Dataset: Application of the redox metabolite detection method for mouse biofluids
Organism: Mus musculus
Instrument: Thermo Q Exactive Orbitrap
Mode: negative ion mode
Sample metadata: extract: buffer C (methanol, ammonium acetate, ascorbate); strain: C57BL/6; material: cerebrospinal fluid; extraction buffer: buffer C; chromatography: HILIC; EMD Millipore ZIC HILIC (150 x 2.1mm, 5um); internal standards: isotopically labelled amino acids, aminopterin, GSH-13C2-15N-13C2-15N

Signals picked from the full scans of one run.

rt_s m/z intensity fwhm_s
3 89.025 2.1e5 10
3 128.036 1.3e5 10
6 138.021 1.0e5 19
8 101.062 1.6e5 9
8 88.041 1.5e5 9
8 87.046 1.4e5 9
8 95.981 1.2e5 10
8 93.035 1.1e5 10
8 115.041 1.1e5 10
12 394.968 4.8e4 14
12 89.025 1.7e5 5
12 128.036 1.3e5 6
12 251.166 2.3e4 9
12 138.911 2.3e4 14
14 101.061 1.5e5 6
15 96.978 7.9e4 8
17 394.967 7.1e4 4
18 135.031 2.6e5 25
18 115.040 1.2e5 26
18 194.990 2.3e4 12
18 187.062 2.2e4 12
20 89.025 1.9e5 17
20 74.991 7.7e4 121
20 93.019 2.5e4 6
20 192.912 2.3e4 14
23 282.912 2.6e4 20
24 394.967 7.6e4 3
24 275.014 2.5e4 6
27 213.016 2.5e4 17
30 223.134 2.5e4 5
33 116.935 4.1e4 20
33 141.056 2.3e4 27
35 76.970 2.3e5 69
35 100.986 1.9e5 42
35 89.024 1.9e5 12
36 92.025 3.2e4 27
39 96.978 9.2e4 24
39 125.061 2.6e4 12
39 297.280 2.3e4 5
42 149.061 2.4e4 23
44 394.965 6.2e4 5
44 116.934 4.4e4 27
45 89.024 2.1e5 20
45 191.108 2.3e4 23
47 394.965 5.4e4 3
48 150.002 4.1e4 120
50 100.986 2.0e5 15
50 93.019 3.5e4 8
51 223.076 2.3e4 27
51 170.082 2.3e4 53
51 163.077 2.2e4 29
51 138.056 2.2e4 65
53 111.009 5.9e4 50
53 112.999 2.7e4 23
53 133.066 2.4e4 14
54 151.040 1.3e5 102
56 184.961 2.5e4 39
56 151.076 2.2e4 53
57 96.977 9.3e4 9
57 394.965 6.2e4 3
61 97.029 2.2e4 5
62 93.019 3.6e4 14
67 166.015 2.4e4 65
68 177.092 1.3e5 338
70 191.108 3.0e4 32
71 394.965 6.8e4 17
71 238.128 3.2e4 10
71 93.019 3.1e4 11
77 133.087 7.1e4 286
77 119.050 2.2e4 65
80 85.004 2.2e4 77
82 100.986 2.1e5 30
82 93.019 3.3e4 6
82 400.868 2.3e4 18
83 96.977 9.3e4 11
83 124.040 2.4e4 53
86 93.019 3.1e4 6
86 194.940 3.1e4 45
86 699.482 2.4e4 5
86 163.076 2.3e4 20
88 320.896 7.4e4 141
88 114.936 6.8e4 6
88 221.182 2.3e4 14
89 260.929 3.4e4 49
89 232.924 3.2e4 10
89 312.914 2.7e4 9
89 77.970 2.5e4 18
91 76.970 2.3e5 14
92 124.040 2.5e4 33
92 112.040 2.4e4 30
94 96.977 1.1e5 8
95 244.906 4.3e4 36
95 133.066 2.2e4 23
98 334.896 3.1e4 85
100 360.889 4.3e4 141
103 197.155 2.4e4 15
104 89.024 2.2e5 30
106 76.970 2.5e5 23
106 223.134 2.6e4 3
109 96.977 8.5e4 11
